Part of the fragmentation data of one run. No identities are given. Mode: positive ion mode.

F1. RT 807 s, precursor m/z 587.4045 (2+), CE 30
strong (>30%): 101.0597
medium (5-30%): 87.0442 89.0598 117.0910 133.0859 175.1330 824.5577
weak (<5%): 102.0629 103.0389 110.0364 115.0752 131.0703 177.1117 193.0500 233.1744 766.5145 882.6071 940.6372

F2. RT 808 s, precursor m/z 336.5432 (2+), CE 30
strong (>30%): 197.9961 272.0035 323.5358
medium (5-30%): 68.3063 149.0234 162.9933 175.9832 176.0012 184.9887 185.0066 193.0497 197.4978 198.4975 207.0015 249.5276 250.0099 271.5052 272.5048 294.0177 294.5204 324.0373 344.0504

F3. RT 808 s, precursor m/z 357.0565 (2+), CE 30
strong (>30%): 197.9961 272.0037 272.5055 294.0172 323.5361
medium (5-30%): 67.8606 149.0230 175.9833 176.0012 184.9885 185.0061 193.0492 198.4974 249.5261 250.0096 250.5112 294.5189 324.0372 325.0362 336.5432 337.0440 344.0501

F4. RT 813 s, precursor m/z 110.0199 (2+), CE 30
strong (>30%): 97.4240
medium (5-30%): 51.0660 57.4371 61.7975 91.5148 152.0313 179.0999

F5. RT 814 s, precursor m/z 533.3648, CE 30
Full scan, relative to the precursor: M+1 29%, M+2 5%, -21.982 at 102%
strong (>30%): 533.3656
weak (<5%): 59.0498

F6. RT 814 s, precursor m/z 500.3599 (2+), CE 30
strong (>30%): 89.0598 101.0598 133.0859
medium (5-30%): 71.0861 73.0290 73.0653 80.0548 85.1014 87.0441 97.4266 102.0677 103.0391 117.0910 124.0807 177.1122 199.1251 221.1384 229.6518 251.6645 277.7173 413.2564 421.7688

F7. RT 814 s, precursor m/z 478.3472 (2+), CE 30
strong (>30%): 85.1013 89.0597 133.0858
medium (5-30%): 71.0860 73.0288 80.0547 87.0441 101.0596 102.0677 117.0910 124.0806 177.1120 199.1250 221.1382 229.6522 243.1514 265.1637 299.7299 391.2431 399.7561 469.8351 798.5067

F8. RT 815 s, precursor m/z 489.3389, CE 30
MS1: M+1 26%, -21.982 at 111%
strong (>30%): 489.3391
weak (<5%): 489.1919 489.2211 489.4876

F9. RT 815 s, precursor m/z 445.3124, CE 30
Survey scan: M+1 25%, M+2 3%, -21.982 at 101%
strong (>30%): 445.3131
weak (<5%): 445.1846 445.4427

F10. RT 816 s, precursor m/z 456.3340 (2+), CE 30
strong (>30%): 71.0860 85.1013 89.0597 133.0858
medium (5-30%): 73.0288 73.0652 80.0547 87.0441 102.0675 124.0805 146.0938 155.0989 177.1120 199.1252 221.1383 243.1515 251.6649 277.7167 369.2301 369.7310 377.7431 754.4791

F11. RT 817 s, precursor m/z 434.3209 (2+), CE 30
strong (>30%): 71.0860 85.1013 89.0597 133.0858 347.2170
medium (5-30%): 73.0288 73.0652 80.0547 87.0441 102.0675 117.0909 124.0806 155.0990 177.1120 199.1252 221.1384 229.6517 243.1515 265.1644 347.7191 355.7303 710.4522

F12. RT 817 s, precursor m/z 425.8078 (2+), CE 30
strong (>30%): 71.0860 85.1012 89.0597 133.0858 165.0910 177.1119
medium (5-30%): 69.0704 73.0288 80.0547 81.0701 87.0441 90.0629 95.0854 102.0675 124.0806 155.0991 163.0966 166.0947 199.1250 205.1226 221.1384 347.2165

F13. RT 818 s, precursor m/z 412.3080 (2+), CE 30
strong (>30%): 71.0860 85.1014 89.0598 133.0859 325.2041
medium (5-30%): 59.0498 73.0289 73.0653 80.0547 87.0442 102.0675 124.0804 155.0991 177.1122 199.1253 221.1386 243.1518 243.6529 325.7059 333.7169 649.4017 666.4272

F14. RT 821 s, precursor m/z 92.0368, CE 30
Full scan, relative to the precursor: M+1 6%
strong (>30%): 52.0188 89.0021
medium (5-30%): 59.9309 81.9608

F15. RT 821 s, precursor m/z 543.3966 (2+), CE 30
strong (>30%): 89.0598 117.0910 133.0859 175.1328
medium (5-30%): 85.1013 86.1046 87.0442 90.0629 99.0804 101.0597 115.0754 134.0892 141.1637 177.1121 221.1388 233.1748 239.1494 526.4037 720.5106 778.5521 836.5919 894.6349

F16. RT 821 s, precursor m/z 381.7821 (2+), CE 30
strong (>30%): 57.0705 71.0860 85.1014 89.0598 133.0859
medium (5-30%): 59.0497 62.5153 73.0289 80.0548 83.0857 87.0442 90.0631 102.0672 103.0389 103.0754 107.0695 177.1124 199.1250 221.1382 289.8524 303.1925 662.4017

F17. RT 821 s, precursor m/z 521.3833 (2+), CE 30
strong (>30%): 117.0909 175.1328
medium (5-30%): 87.0440 89.0597 99.0803 101.0598 115.0753 118.0943 133.0857 195.1231 233.1747 521.3865 676.4858 734.5268 735.5339 792.5676 850.6169
weak (<5%): 101.0960 177.1121 253.1649 291.2166 793.5658

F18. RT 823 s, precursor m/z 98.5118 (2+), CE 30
strong (>30%): 56.9429 57.9354 72.9376 81.0702 90.9477 113.9642
medium (5-30%): 55.9349 69.7016 87.0042 151.3436 157.2388

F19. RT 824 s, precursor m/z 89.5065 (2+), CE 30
strong (>30%): 87.0041 113.9636 131.9741
medium (5-30%): 72.9375 74.9979 77.9990 86.5056 96.0092 98.5120 108.9582 154.9901
weak (<5%): 55.9349 71.9406 75.4964 84.0030 84.5014 87.5058 88.0043 110.0200 112.9666 115.9641 130.9770

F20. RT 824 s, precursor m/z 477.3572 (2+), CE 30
strong (>30%): 117.0910 175.1327
medium (5-30%): 87.0442 89.0597 99.0805 115.0754 118.0942 133.0858 204.1540 233.1752 291.2166 460.3335 646.4717 704.5130 762.5565
weak (<5%): 71.0862 85.1016 101.0598 101.0962 349.2580 407.3004 705.5155

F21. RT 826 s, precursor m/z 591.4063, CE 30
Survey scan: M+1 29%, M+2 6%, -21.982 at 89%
strong (>30%): 591.4075
weak (<5%): 59.0497

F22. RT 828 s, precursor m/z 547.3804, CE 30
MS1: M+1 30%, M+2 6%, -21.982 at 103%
strong (>30%): 547.3807
weak (<5%): 60.9319

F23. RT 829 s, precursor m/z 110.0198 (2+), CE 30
strong (>30%): 97.4209 97.4277
medium (5-30%): 163.4616 183.2464 217.2167

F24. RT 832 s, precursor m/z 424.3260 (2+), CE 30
strong (>30%): 59.0498 71.0860 85.1014 103.0389 141.1638 163.0965 209.1020 267.1438 407.3000
medium (5-30%): 77.0601 87.0442 89.0597 99.1168 103.0753 117.0910 133.0858 175.1329 191.0914 249.1335
weak (<5%): 69.0704 107.0702 199.2059

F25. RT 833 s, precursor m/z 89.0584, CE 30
strong (>30%): 72.9375 87.0041
medium (5-30%): 55.9349 74.9980 77.9990 86.0064
weak (<5%): 70.9422 71.9297 71.9408 84.0031

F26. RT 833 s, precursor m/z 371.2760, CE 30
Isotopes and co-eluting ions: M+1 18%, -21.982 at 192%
strong (>30%): 371.2768
weak (<5%): 81.0702

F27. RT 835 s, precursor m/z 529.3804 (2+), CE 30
strong (>30%): 85.1013 87.0442 89.0598 133.0860
medium (5-30%): 80.0549 88.0475 90.0630 97.4269 101.0598 102.0677 103.0754 115.0751 117.0911 141.1636 175.1330 177.1124 206.1337 221.1386 228.1470 450.7905 842.5328 843.5298

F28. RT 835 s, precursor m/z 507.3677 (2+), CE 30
strong (>30%): 71.0860 85.1014 87.0442 89.0598 133.0859 798.5059
medium (5-30%): 73.0289 73.0653 80.0547 99.1168 102.0676 103.0755 117.0909 124.0807 141.1637 177.1122 221.1382 391.2435 420.2635 428.7772 781.4805 799.5080

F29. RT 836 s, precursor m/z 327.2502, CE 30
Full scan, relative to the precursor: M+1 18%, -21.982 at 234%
strong (>30%): 327.2507
weak (<5%): 98.9842

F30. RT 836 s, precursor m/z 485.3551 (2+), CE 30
strong (>30%): 71.0860 85.1014 89.0598 133.0859
medium (5-30%): 73.0289 80.0548 87.0442 99.1168 102.0676 103.0753 124.0807 141.1638 146.0938 177.1122 221.1387 228.1464 369.2303 398.2513 406.7646 737.4523 754.4791 755.4831

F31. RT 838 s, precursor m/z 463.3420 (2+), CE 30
strong (>30%): 71.0860 85.1013 89.0597 133.0858
medium (5-30%): 73.0289 80.0547 87.0441 102.0675 124.0806 141.1637 177.1120 206.1333 221.1385 228.1463 250.1589 347.2172 376.2380 376.7401 384.7513 693.4272 710.4529 711.4564

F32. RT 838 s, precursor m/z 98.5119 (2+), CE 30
strong (>30%): 56.9429 57.9355 67.9297 72.9375 81.0701 90.9477 131.9744
medium (5-30%): 67.9337 74.4257 82.2732 87.0040 91.8647 113.9636 116.9725 193.0906

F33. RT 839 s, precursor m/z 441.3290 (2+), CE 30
strong (>30%): 71.0860 85.1014 89.0598 133.0859
medium (5-30%): 73.0289 80.0547 87.0442 99.1168 102.0675 124.0806 141.1637 146.0936 177.1122 221.1385 228.1465 325.2042 354.2249 354.7263 362.7377 649.4003 666.4271 667.4307

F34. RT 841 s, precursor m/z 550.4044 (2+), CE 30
strong (>30%): 117.0910 175.1330
medium (5-30%): 87.0442 89.0598 97.4239 99.0807 101.0597 115.0754 118.0945 133.0860 177.1119 195.1226 233.1751 291.2158 676.4807 734.5299 792.5695 850.6070 908.6489
weak (<5%): 85.1014 157.1222 541.8903

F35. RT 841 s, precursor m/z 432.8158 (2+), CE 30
strong (>30%): 71.0860 85.1014 89.0598 133.0858
medium (5-30%): 73.0289 80.0547 87.0441 99.1166 102.0675 103.0753 115.0753 117.0908 124.0804 141.1636 177.1121 199.1254 206.1331 221.1382 228.1466 325.2025 649.3979 666.4274

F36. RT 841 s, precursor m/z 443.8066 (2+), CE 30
strong (>30%): 71.0860 85.1013 671.3827
medium (5-30%): 69.0703 89.0597 99.1166 103.0754 133.0860 141.1638 165.0911 166.0905 173.0980 177.1122 195.1104 210.1162 239.1374 254.1426 336.1958 365.2164 672.3861 729.4232 730.4279

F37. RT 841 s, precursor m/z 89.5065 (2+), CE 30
strong (>30%): 87.0041 113.9637 131.9742
medium (5-30%): 72.9376 74.9980 75.4964 96.0093 98.5120 108.9583 154.9902
weak (<5%): 55.9350 68.1058 71.9407 77.9991 84.0030 86.5056 87.5059 97.0097 110.0201 112.9667 114.9655 115.9641

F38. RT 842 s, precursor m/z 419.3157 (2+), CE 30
strong (>30%): 71.0860 85.1013 89.0597 133.0858
medium (5-30%): 59.0497 73.0288 80.0547 87.0441 99.1167 102.0675 124.0805 141.1636 177.1120 206.1330 221.1385 250.1592 303.1904 332.2115 332.7136 605.3737 622.4007 680.4427

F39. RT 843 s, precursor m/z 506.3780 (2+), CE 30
strong (>30%): 117.0910 175.1329
medium (5-30%): 71.0860 85.1015 87.0442 89.0598 99.0805 101.0596 101.0962 115.0754 118.0941 133.0857 204.1534 233.1751 291.2160 349.2580 704.5159 762.5538 820.5941
weak (<5%): 157.1223 223.1536 646.4731

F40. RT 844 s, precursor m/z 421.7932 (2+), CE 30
strong (>30%): 71.0860 85.1013 89.0596 627.3566
medium (5-30%): 59.0498 67.8790 67.8830 83.0855 97.4223 99.1168 103.0388 103.0751 117.0547 133.0856 141.1638 147.0650 223.1173 263.1493 287.1989 343.2007 628.3591 685.3978

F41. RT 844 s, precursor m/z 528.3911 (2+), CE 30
strong (>30%): 87.0441 89.0598 101.0597 117.0909 133.0860 175.1328
medium (5-30%): 73.0289 85.1013 97.0647 99.0801 101.0961 108.0859 115.0754 206.0571 233.1749 291.2170 508.0710 511.3808 528.3934 690.4974 748.5369 806.5767

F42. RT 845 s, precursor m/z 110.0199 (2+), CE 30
strong (>30%): 59.3796 68.6747 83.6058 97.4231 97.4286 133.9443 187.9332
medium (5-30%): 55.2443

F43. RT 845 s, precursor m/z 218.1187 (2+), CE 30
strong (>30%): 69.0704 113.9637 131.9742
medium (5-30%): 55.0549 57.0705 67.0548 71.0860 72.9376 81.0702 83.0858 90.9477 95.0855 97.1012 109.1011 112.9666 141.1271 154.9902 229.0529 243.0683 257.0831 271.0988
weak (<5%): 107.0856

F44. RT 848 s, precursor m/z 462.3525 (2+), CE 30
strong (>30%): 117.0910 175.1329 233.1748
medium (5-30%): 67.8977 71.0860 85.1014 87.0441 89.0597 97.4245 99.0805 101.0960 108.0858 115.0754 118.0942 133.0859 157.1220 165.0909 204.1544 291.2170 407.2995 445.3265 445.8285

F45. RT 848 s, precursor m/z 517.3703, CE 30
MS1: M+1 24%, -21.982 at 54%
strong (>30%): 517.3711
weak (<5%): 59.0497

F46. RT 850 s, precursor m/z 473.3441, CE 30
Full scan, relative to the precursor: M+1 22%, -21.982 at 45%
strong (>30%): 473.3447
weak (<5%): 67.9328

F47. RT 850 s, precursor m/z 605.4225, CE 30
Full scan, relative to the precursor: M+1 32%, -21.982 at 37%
strong (>30%): 605.4228
weak (<5%): 59.0497

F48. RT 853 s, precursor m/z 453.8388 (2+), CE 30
strong (>30%): 71.0861 85.1014 87.0442 89.0598 117.0910 133.0860 175.1329 233.1749 437.3477
medium (5-30%): 99.0805 101.0959 103.0756 108.0858 115.0755 137.1067 141.1640 157.1227 204.1543 239.1492 262.1961 291.2165 297.1912

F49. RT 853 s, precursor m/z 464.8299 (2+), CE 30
strong (>30%): 81.0314 117.0910 175.1328 186.1237 621.4188 679.4594
medium (5-30%): 67.9843 71.0861 85.1015 115.0753 215.1456 233.1749 244.1656 291.2166 389.2516 447.2914 505.3330 563.3790 622.4240 680.4633 737.5012 738.5021

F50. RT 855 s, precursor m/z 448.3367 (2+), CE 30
strong (>30%): 71.0860 85.1014 89.0598 133.0860
medium (5-30%): 67.9026 73.0290 73.0653 80.0548 87.0442 97.4238 99.1164 102.0675 103.0755 117.0910 124.0807 141.1638 177.1125 206.1338 221.1387 250.1584 361.2327 680.4396

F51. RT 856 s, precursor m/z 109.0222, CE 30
strong (>30%): 68.2845 97.4220 97.4279
medium (5-30%): 94.7698

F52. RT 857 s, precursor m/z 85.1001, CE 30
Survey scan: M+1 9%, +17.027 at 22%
strong (>30%): 53.5263 71.5689 79.2919

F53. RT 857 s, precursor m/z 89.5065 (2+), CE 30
strong (>30%): 87.0041 113.9636 131.9741
medium (5-30%): 55.9350 72.9375 75.4963 77.9990 96.0092 98.5119 108.9582 154.9901
weak (<5%): 67.8163 71.9405 74.9980 84.5015 86.5056 87.5057 89.5068 110.0199 112.9665 115.9638 132.9758

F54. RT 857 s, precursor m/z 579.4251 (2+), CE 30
strong (>30%): 117.0910 175.1329
medium (5-30%): 87.0441 89.0599 97.4242 99.0805 101.0596 115.0754 133.0859 157.1223 233.1750 291.2164 349.2588 535.2712 734.5200 792.5695 850.6113 908.6514 966.6863
weak (<5%): 101.0960 579.4218 909.6588

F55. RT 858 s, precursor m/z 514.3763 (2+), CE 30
strong (>30%): 85.1013 89.0597 133.0858 193.0494
medium (5-30%): 73.0288 86.1047 87.0441 90.0628 99.1167 103.0752 117.0909 134.0891 141.1637 149.0233 177.1120 357.1537 497.3956 737.4559 754.4799 755.4775 812.5195 813.5313

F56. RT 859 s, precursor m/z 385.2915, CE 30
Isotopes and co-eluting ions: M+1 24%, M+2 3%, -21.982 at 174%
strong (>30%): 385.2921
weak (<5%): 385.1887 385.3745 385.3955

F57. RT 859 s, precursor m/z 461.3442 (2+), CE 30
strong (>30%): 115.0754 117.0910
medium (5-30%): 67.9418 87.0442 97.0648 99.0804 101.0961 108.0859 157.1226 165.0912 175.1329 204.1542 233.1749 291.2166
weak (<5%): 69.0705 71.0860 116.0785 133.0860 173.1171 191.1279 240.6805 262.1956

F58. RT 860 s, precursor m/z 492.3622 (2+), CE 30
strong (>30%): 71.0860 85.1014 89.0598 133.0859 710.4537
medium (5-30%): 73.0289 87.0442 99.1169 101.0598 102.0677 117.0910 141.1638 177.1122 693.4271 711.4563 768.4969 769.5008
weak (<5%): 83.0858 86.1047 221.1382 347.2173 405.2604

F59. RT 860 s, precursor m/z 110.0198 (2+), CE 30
strong (>30%): 97.4244
medium (5-30%): 59.3469 60.4587 61.1032 84.1127 87.4488 166.4207

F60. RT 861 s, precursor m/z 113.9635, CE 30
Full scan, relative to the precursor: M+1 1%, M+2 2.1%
strong (>30%): 97.4264
medium (5-30%): 54.1706 74.7550 79.5289 84.0535 90.6605 94.2523 101.6022 106.7232

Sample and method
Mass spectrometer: Thermo Scientific Q Exactive Plus
Repository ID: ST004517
